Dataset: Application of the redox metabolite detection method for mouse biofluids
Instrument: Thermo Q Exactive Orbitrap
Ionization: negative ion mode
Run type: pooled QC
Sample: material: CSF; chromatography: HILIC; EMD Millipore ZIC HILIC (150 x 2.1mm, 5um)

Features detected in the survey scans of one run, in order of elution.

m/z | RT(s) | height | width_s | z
89.061 | 27 | 1.6e4 | 21 | -
250.152 | 27 | 1.5e4 | 7 | -
214.189 | 29 | 1.9e4 | 11 | -
118.927 | 29 | 1.8e4 | 12 | -
108.022 | 29 | 1.8e4 | 14 | -
84.991 | 29 | 1.5e4 | 14 | -
112.040 | 31 | 1.9e4 | 21 | -
96.970 | 31 | 1.9e4 | 41 | -
153.992 | 32 | 1.9e4 | 18 | -
253.144 | 32 | 1.8e4 | 3 | -
225.150 | 32 | 1.8e4 | 8 | -
108.045 | 32 | 1.5e4 | 8 | -
159.103 | 34 | 2.4e4 | 15 | -
136.974 | 34 | 1.8e4 | 29 | -
102.064 | 35 | 2.4e4 | 14 | -
259.921 | 35 | 1.7e4 | 6 | -
236.174 | 35 | 1.7e4 | 12 | -
275.169 | 35 | 1.6e4 | 14 | -
75.045 | 35 | 1.6e4 | 27 | -
293.143 | 37 | 1.8e4 | 18 | -
251.165 | 37 | 1.7e4 | 12 | -
116.934 | 38 | 2.4e4 | 45 | -
94.030 | 38 | 1.6e4 | 12 | -
465.305 | 40 | 2.5e4 | 9 | -
225.025 | 40 | 1.9e4 | 8 | -
130.087 | 40 | 1.8e4 | 8 | -
194.940 | 40 | 1.5e4 | 8 | -
74.991 | 41 | 1.1e5 | 66 | -
134.047 | 41 | 2.7e4 | 8 | -
191.108 | 41 | 2.5e4 | 42 | -
211.145 | 41 | 1.7e4 | 39 | -
126.020 | 41 | 1.6e4 | 11 | -
179.071 | 41 | 1.6e4 | 14 | -
221.155 | 41 | 1.5e4 | 8 | -
96.977 | 43 | 1.1e5 | 20 | -
166.066 | 43 | 2.3e4 | 30 | -
233.191 | 43 | 2.2e4 | 5 | -
221.118 | 43 | 2.1e4 | 6 | -
127.004 | 43 | 1.9e4 | 47 | -
77.970 | 43 | 1.7e4 | 17 | -
201.077 | 43 | 1.7e4 | 15 | -
97.030 | 43 | 1.7e4 | 8 | -
138.942 | 43 | 1.6e4 | 20 | -
145.014 | 43 | 1.6e4 | 14 | -
297.917 | 44 | 1.7e4 | 9 | -
191.020 | 44 | 1.7e4 | 11 | -
197.082 | 44 | 1.6e4 | 18 | -
173.046 | 44 | 1.5e4 | 6 | -
120.996 | 46 | 2.0e4 | 6 | -
89.043 | 46 | 1.8e4 | 23 | -
108.022 | 46 | 1.6e4 | 47 | -
169.087 | 47 | 4.5e4 | 48 | -
173.118 | 47 | 1.7e4 | 14 | -
277.217 | 47 | 1.6e4 | 7 | -
207.103 | 47 | 1.6e4 | 8 | -
225.025 | 49 | 1.9e4 | 5 | -
236.174 | 49 | 1.8e4 | 9 | -
151.051 | 49 | 1.5e4 | 9 | -
306.216 | 49 | 1.5e4 | 5 | -
95.980 | 50 | 1.5e5 | 20 | -
134.047 | 50 | 2.9e4 | 11 | -
426.860 | 50 | 1.9e4 | 13 | -
394.966 | 50 | 1.9e4 | 6 | -
121.041 | 50 | 1.8e4 | 21 | -
163.040 | 50 | 1.8e4 | 20 | -
167.108 | 50 | 1.8e4 | 26 | -
235.134 | 50 | 1.6e4 | 5 | -
172.970 | 50 | 1.5e4 | 6 | -
102.064 | 52 | 2.1e4 | 12 | -
130.051 | 52 | 1.6e4 | 12 | -
236.125 | 52 | 1.5e4 | 3 | -
156.943 | 53 | 2.7e4 | 11 | -
181.087 | 53 | 1.7e4 | 14 | -
295.228 | 53 | 1.5e4 | 5 | -
292.192 | 55 | 1.9e4 | 9 | -
123.009 | 55 | 1.8e4 | 6 | -
240.059 | 55 | 1.6e4 | 12 | -
186.115 | 56 | 1.8e4 | 15 | -
400.868 | 56 | 1.7e4 | 6 | -
294.904 | 59 | 3.3e4 | 46 | -
94.984 | 59 | 2.4e4 | 26 | -
143.035 | 59 | 2.1e4 | 24 | -
123.056 | 59 | 1.9e4 | 11 | -
144.976 | 59 | 1.8e4 | 24 | -
197.155 | 59 | 1.7e4 | 14 | -
126.092 | 61 | 1.9e4 | 15 | -
421.227 | 61 | 1.6e4 | 14 | -
163.077 | 62 | 2.8e4 | 12 | -
213.150 | 62 | 2.0e4 | 18 | -
166.015 | 62 | 1.6e4 | 6 | -
94.030 | 62 | 1.5e4 | 24 | -
321.896 | 62 | 1.5e4 | 15 | -
134.047 | 64 | 3.1e4 | 14 | -
77.970 | 64 | 2.3e4 | 41 | -
267.144 | 64 | 1.9e4 | 11 | -
293.143 | 64 | 1.7e4 | 15 | -
166.958 | 64 | 1.7e4 | 20 | -
173.118 | 64 | 1.7e4 | 6 | -
138.056 | 65 | 2.5e4 | 56 | -
151.051 | 65 | 1.7e4 | 8 | -
88.988 | 65 | 1.6e4 | 8 | -
167.058 | 65 | 1.5e4 | 6 | -
319.899 | 67 | 2.1e4 | 8 | -
125.036 | 67 | 1.7e4 | 6 | -
221.155 | 67 | 1.6e4 | 6 | -
334.896 | 68 | 2.9e4 | 34 | -
197.155 | 68 | 2.5e4 | 12 | -
280.207 | 68 | 1.9e4 | 15 | -
130.993 | 68 | 1.6e4 | 18 | -
96.977 | 70 | 1.1e5 | 20 | -
191.129 | 70 | 1.6e4 | 18 | -
130.051 | 70 | 1.6e4 | 14 | -
169.087 | 71 | 3.7e4 | 14 | -
185.118 | 71 | 3.3e4 | 41 | -
170.082 | 71 | 2.1e4 | 29 | -
219.940 | 71 | 1.7e4 | 17 | -
240.059 | 71 | 1.6e4 | 6 | -
134.047 | 73 | 2.6e4 | 9 | -
112.999 | 73 | 1.8e4 | 18 | -
173.046 | 73 | 1.5e4 | 11 | -
147.030 | 74 | 1.2e5 | 42 | -
123.009 | 74 | 1.9e4 | 74 | -
295.264 | 74 | 1.9e4 | 26 | -
162.982 | 74 | 1.8e4 | 9 | -
102.064 | 74 | 1.6e4 | 39 | -
327.190 | 74 | 1.5e4 | 15 | -
114.936 | 76 | 3.5e4 | 21 | -
191.108 | 76 | 3.2e4 | 17 | -
312.914 | 76 | 2.1e4 | 5 | -
153.992 | 76 | 1.9e4 | 39 | -
277.217 | 76 | 1.7e4 | 14 | -
126.020 | 76 | 1.7e4 | 32 | -
186.115 | 76 | 1.6e4 | 11 | -
123.020 | 76 | 1.6e4 | 9 | -
223.077 | 77 | 2.4e4 | 6 | -
114.020 | 77 | 1.9e4 | 39 | -
244.985 | 77 | 1.9e4 | 12 | -
212.075 | 77 | 1.8e4 | 32 | -
146.966 | 77 | 1.8e4 | 15 | -
72.970 | 77 | 1.7e4 | 12 | -
224.028 | 77 | 1.6e4 | 11 | -
259.921 | 77 | 1.6e4 | 6 | -
113.097 | 79 | 2.5e4 | 11 | -
123.056 | 79 | 2.1e4 | 33 | -
222.915 | 79 | 1.9e4 | 9 | -
253.145 | 79 | 1.8e4 | 3 | -
78.967 | 79 | 1.7e4 | 9 | -
136.974 | 79 | 1.7e4 | 11 | -
232.925 | 79 | 1.5e4 | 6 | -
85.004 | 79 | 1.5e4 | 9 | -
179.056 | 80 | 2.9e4 | 158 | -
134.047 | 80 | 2.6e4 | 6 | -
307.264 | 80 | 2.1e4 | 12 | -
295.228 | 80 | 1.8e4 | 15 | -
241.181 | 80 | 1.7e4 | 6 | -
159.103 | 80 | 1.7e4 | 6 | -
107.934 | 80 | 1.6e4 | 6 | -
242.176 | 82 | 1.6e4 | 13 | -
166.066 | 83 | 2.3e4 | 8 | -
180.034 | 83 | 2.3e4 | 38 | -
116.072 | 83 | 1.6e4 | 9 | -
151.051 | 83 | 1.6e4 | 35 | -
221.182 | 85 | 3.2e4 | 18 | -
112.040 | 85 | 2.2e4 | 21 | -
183.139 | 85 | 1.7e4 | 18 | -
94.038 | 86 | 2.6e4 | 26 | -
191.020 | 86 | 1.7e4 | 27 | -
88.988 | 86 | 1.6e4 | 20 | -
71.014 | 88 | 5.0e4 | 169 | -
294.135 | 88 | 2.1e4 | 18 | -
213.150 | 88 | 1.7e4 | 6 | -
259.921 | 88 | 1.6e4 | 6 | -
134.047 | 89 | 3.1e4 | 12 | -
166.044 | 89 | 2.1e4 | 12 | -
127.004 | 89 | 1.8e4 | 9 | -
136.017 | 89 | 1.6e4 | 9 | -
321.211 | 91 | 2.5e4 | 17 | -
86.025 | 91 | 1.7e4 | 15 | -
275.169 | 91 | 1.7e4 | 9 | -
84.991 | 91 | 1.7e4 | 20 | -
113.061 | 92 | 4.0e4 | 185 | -
223.134 | 92 | 2.6e4 | 8 | -
94.977 | 92 | 2.5e4 | 6 | -
381.232 | 92 | 2.0e4 | 6 | -
152.044 | 92 | 1.7e4 | 35 | -
159.103 | 94 | 2.5e4 | 50 | -
295.207 | 95 | 2.3e4 | 7 | -
182.964 | 95 | 2.1e4 | 14 | -
233.191 | 95 | 2.0e4 | 20 | -
145.014 | 95 | 1.9e4 | 17 | -
197.958 | 95 | 1.7e4 | 33 | -
116.072 | 95 | 1.7e4 | 8 | -
464.992 | 95 | 1.6e4 | 9 | -
227.129 | 97 | 2.3e4 | 10 | -
267.144 | 97 | 2.3e4 | 3 | -
197.155 | 97 | 2.2e4 | 23 | -
126.092 | 97 | 2.0e4 | 27 | -
212.075 | 97 | 2.0e4 | 36 | -
75.045 | 97 | 1.9e4 | 23 | -
121.066 | 97 | 1.9e4 | 14 | -
